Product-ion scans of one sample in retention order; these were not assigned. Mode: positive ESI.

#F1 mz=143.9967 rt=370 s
30-100%: [79.0181, 88.0232, 121.9662]
10-30%: [56.9652, 70.0129, 84.9598]
0-10%: [62.9294, 97.0284, 102.9703, 103.9556, 120.9810, 122.0192]

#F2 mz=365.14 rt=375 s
30-100%: [90.9766, 365.1364]
10-30%: [206.9293]
0-10%: [64.9775, 65.0844, 71.0267, 86.9446, 90.0066, 97.0828, 180.8604, 216.9149]

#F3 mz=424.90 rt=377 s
30-100%: [90.9766, 220.9347, 288.9216]

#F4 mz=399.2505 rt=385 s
30-100%: [55.0547, 57.0704, 83.0856, 101.0961, 199.0728, 299.1610]
10-30%: [98.9842, 143.0108]
0-10%: [59.0497, 64.9778, 111.0442, 125.0000, 194.9349, 200.0763, 249.2085, 262.9236]

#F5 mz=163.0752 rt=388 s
30-100%: [105.0334, 139.9822]
10-30%: [100.0243, 113.9635, 140.0298, 163.0751]
0-10%: [72.9375, 84.9599, 116.9664, 118.0349, 131.9743]

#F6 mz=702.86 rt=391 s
30-100%: [90.9766, 158.9643, 226.9517]
10-30%: [362.9263]
0-10%: [89.0598, 93.1202, 101.9388, 133.0857, 226.8947, 294.9398, 513.0485, 628.4786]

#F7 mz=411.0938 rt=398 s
30-100%: [411.0943]
10-30%: [90.9766, 129.9879, 140.0682]
0-10%: [60.9640, 80.9481, 82.9449, 144.1365]

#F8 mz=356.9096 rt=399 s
30-100%: [90.9767, 220.9349]
10-30%: [288.9218]

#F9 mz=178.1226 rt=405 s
30-100%: [119.0492, 178.1227]
10-30%: [58.0656, 91.0543]
0-10%: [59.0734, 73.0284, 88.0217, 132.0810]

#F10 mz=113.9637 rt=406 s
30-100%: [71.0294]
10-30%: [72.9375, 80.0346]
0-10%: [68.0499, 90.9478, 91.0010, 95.0604, 96.0809, 99.0057, 100.0244, 113.9636]

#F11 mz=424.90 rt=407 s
30-100%: [90.9767, 220.9348, 288.9216]
0-10%: [158.9638]

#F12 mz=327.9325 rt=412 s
30-100%: [62.9822, 90.9766, 129.9878]
10-30%: [89.0596, 192.9397]
0-10%: [57.9846, 58.9420, 83.9165, 259.9474]

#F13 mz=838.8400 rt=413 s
30-100%: [90.9766, 158.9642, 226.9522]
10-30%: [362.9251]
0-10%: [68.9141, 72.9309, 74.9769, 171.9800]

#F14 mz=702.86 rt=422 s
30-100%: [90.9767, 158.9642, 226.9518]
10-30%: [89.0599]
0-10%: [102.0678, 133.0859, 177.1123, 257.2306, 294.9389, 362.9274, 546.4144, 646.1711]

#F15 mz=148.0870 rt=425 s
30-100%: [123.9645, 148.0868]
10-30%: [64.9277, 124.9678]
0-10%: [66.0385, 80.9480, 105.0336, 105.0698, 105.9541, 121.0758, 122.0711, 130.0866]

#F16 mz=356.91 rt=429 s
30-100%: [90.9767, 220.9347]
10-30%: [288.9210]

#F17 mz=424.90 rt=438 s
30-100%: [90.9767, 220.9348, 288.9217]
0-10%: [158.9647]

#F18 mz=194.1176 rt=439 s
30-100%: [135.0441, 194.1177]
10-30%: [58.0656]
0-10%: [107.0491, 136.0478]

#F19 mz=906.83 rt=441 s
30-100%: [90.9767, 158.9641, 226.9516]
0-10%: [68.0226, 89.1041, 134.8686, 186.1742, 263.8960, 362.9262, 391.4183, 430.9166, 451.9778]

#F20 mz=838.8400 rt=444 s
30-100%: [90.9768, 158.9643, 226.9518]
10-30%: [362.9277, 430.9153]
0-10%: [76.9715, 425.9268, 661.3071, 709.9183]

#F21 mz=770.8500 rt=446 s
30-100%: [90.9767, 158.9643, 226.9520]
10-30%: [362.9273]
0-10%: [63.0729, 73.0286, 86.9722, 89.0599, 133.0853, 152.0393, 226.9312, 430.9132, 494.8338, 531.4049, 535.0240, 656.1909, 698.5847]

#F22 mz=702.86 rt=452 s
30-100%: [90.9767, 158.9642, 226.9517]
10-30%: [362.9266]
0-10%: [89.0596, 294.9381]

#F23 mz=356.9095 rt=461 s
30-100%: [90.9766, 220.9347]
10-30%: [288.9203]
0-10%: [114.9458, 192.1074, 212.0846, 216.2493]

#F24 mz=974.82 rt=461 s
30-100%: [158.9643, 226.9514]
10-30%: [90.9768]
0-10%: [74.0964, 162.0806, 184.8721, 263.9572, 290.8827, 295.7775, 464.7935, 614.5047, 708.4051, 819.5205]

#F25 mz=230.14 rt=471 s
30-100%: [230.1400]
0-10%: [57.9155, 86.0964, 148.0872, 189.1139]

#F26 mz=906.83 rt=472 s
30-100%: [90.9767, 158.9643, 226.9518]
10-30%: [362.9263]
0-10%: [64.0330, 134.9339, 274.7917, 430.9136, 569.9229, 669.2748, 678.6565]

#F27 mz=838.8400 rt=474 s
30-100%: [90.9766, 158.9641, 226.9516]
10-30%: [362.9272, 430.9156]
0-10%: [97.0649, 119.0806, 200.0706, 362.2766, 433.2037, 445.1035, 551.8639]

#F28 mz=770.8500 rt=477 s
30-100%: [90.9766, 158.9642, 226.9516]
10-30%: [362.9267]
0-10%: [89.0600, 430.9155]

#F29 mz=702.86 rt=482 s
30-100%: [90.9766, 158.9642, 226.9517]
10-30%: [362.9279]
0-10%: [227.9557, 294.9380]

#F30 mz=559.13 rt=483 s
30-100%: [90.9768, 559.1313]
10-30%: [82.9451, 218.9208, 226.9510]
0-10%: [70.9882, 74.0866, 260.2790, 321.8865, 359.7728]

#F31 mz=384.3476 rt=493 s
30-100%: [83.0856, 97.1012, 338.3418]
10-30%: [57.0703, 69.0702, 71.0859, 81.0702, 95.0858, 109.1010, 121.1009, 321.3141]
0-10%: [57.0888, 111.1170, 125.0964, 135.1161, 219.2146]

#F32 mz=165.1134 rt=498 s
30-100%: [107.0603, 120.0809, 124.0869]
10-30%: [83.0606, 148.0869, 165.1136]
0-10%: [59.0609, 125.0709, 131.0494]

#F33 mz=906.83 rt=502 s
30-100%: [90.9768, 158.9641, 226.9515]
10-30%: [362.9258, 430.9142]
0-10%: [226.9289, 226.9722, 627.2083, 751.0941, 901.7601]

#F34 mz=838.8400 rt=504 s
30-100%: [90.9767, 158.9642, 226.9518]
10-30%: [362.9262]
0-10%: [122.1497, 169.2104, 214.8241, 294.9401, 315.8939, 430.9138, 461.5427, 828.5021]

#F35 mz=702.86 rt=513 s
30-100%: [90.9766, 158.9642, 226.9516]
10-30%: [362.9278]
0-10%: [294.9391]

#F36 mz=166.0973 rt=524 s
30-100%: [120.0808, 124.0870]
10-30%: [107.0605, 125.0709, 148.0871, 166.0974]
0-10%: [59.0608, 83.0605, 84.9599, 125.0821, 125.0902, 131.0492, 149.0904]

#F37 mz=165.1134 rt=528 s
30-100%: [107.0604, 120.0808, 124.0870, 148.0870, 165.1136]
10-30%: [83.0607]
0-10%: [59.0608, 66.0714, 80.9480, 103.0544, 110.9551, 125.0708, 131.0492, 157.9769]

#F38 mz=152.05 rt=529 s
30-100%: [152.0472]
10-30%: [58.0657, 59.0735]
0-10%: [124.0872, 129.9571]

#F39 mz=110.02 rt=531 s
30-100%: [87.0041]
0-10%: [69.0450, 72.9372, 77.9989, 86.0061, 88.0046, 96.0096, 97.0094]

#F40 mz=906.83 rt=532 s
30-100%: [90.9767, 158.9643, 226.9520]
0-10%: [60.0620, 112.9149, 292.7718, 362.9268, 373.6548, 430.9138, 520.3683, 535.6400]

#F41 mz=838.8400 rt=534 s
30-100%: [90.9767, 158.9644, 226.9518]
10-30%: [362.9266]
0-10%: [158.8152, 183.9987, 430.9128, 638.8420]

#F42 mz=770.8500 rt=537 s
30-100%: [90.9766, 158.9642, 226.9516]
10-30%: [362.9258]
0-10%: [227.9535, 430.9152, 515.8331, 717.3304]

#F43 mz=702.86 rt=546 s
30-100%: [90.9767, 158.9642, 226.9516]
10-30%: [362.9270]
0-10%: [294.9396, 419.7764, 643.3149]

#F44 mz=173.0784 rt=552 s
30-100%: [173.0786]
10-30%: [86.0966, 130.0391, 130.0613]

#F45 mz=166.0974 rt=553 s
30-100%: [120.0809, 124.0869, 166.0977]
10-30%: [107.0607, 125.0710, 148.0871]
0-10%: [59.0608, 83.0607, 125.0819, 125.0907]

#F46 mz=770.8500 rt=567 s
30-100%: [90.9766, 158.9643, 226.9519]
10-30%: [362.9284]
0-10%: [80.9210, 89.8867, 146.1876, 162.8275, 176.1967, 294.9406, 386.2962]

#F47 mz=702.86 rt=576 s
30-100%: [90.9767, 158.9641, 226.9519]
10-30%: [362.9279]
0-10%: [63.9669, 87.0008, 277.0567]

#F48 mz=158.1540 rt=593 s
30-100%: [90.9767, 102.0914, 158.1540]
10-30%: [57.0703]
0-10%: [112.1121]

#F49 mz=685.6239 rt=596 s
30-100%: [105.0699, 386.3416, 401.3522]
10-30%: [131.0853, 384.3271, 403.3679]
0-10%: [91.0551, 103.8816, 117.0697, 135.1798, 195.1584, 355.2982, 452.8070, 478.5697, 585.9330, 667.6135]

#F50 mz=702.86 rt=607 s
30-100%: [90.9766, 158.9641, 226.9516]
10-30%: [362.9265]
0-10%: [61.0154, 119.8438, 132.1213, 156.9931, 278.0894]

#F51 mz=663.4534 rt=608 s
30-100%: [383.1423, 439.2031, 495.2667, 551.3279]
10-30%: [57.0704, 327.0800, 607.3963]
0-10%: [61.9137, 224.7737, 384.1464, 552.3303]

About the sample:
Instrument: Q Exactive
Method: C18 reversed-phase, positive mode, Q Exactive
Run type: blank
Project: SEED - Hyperbaric
Tags: stool
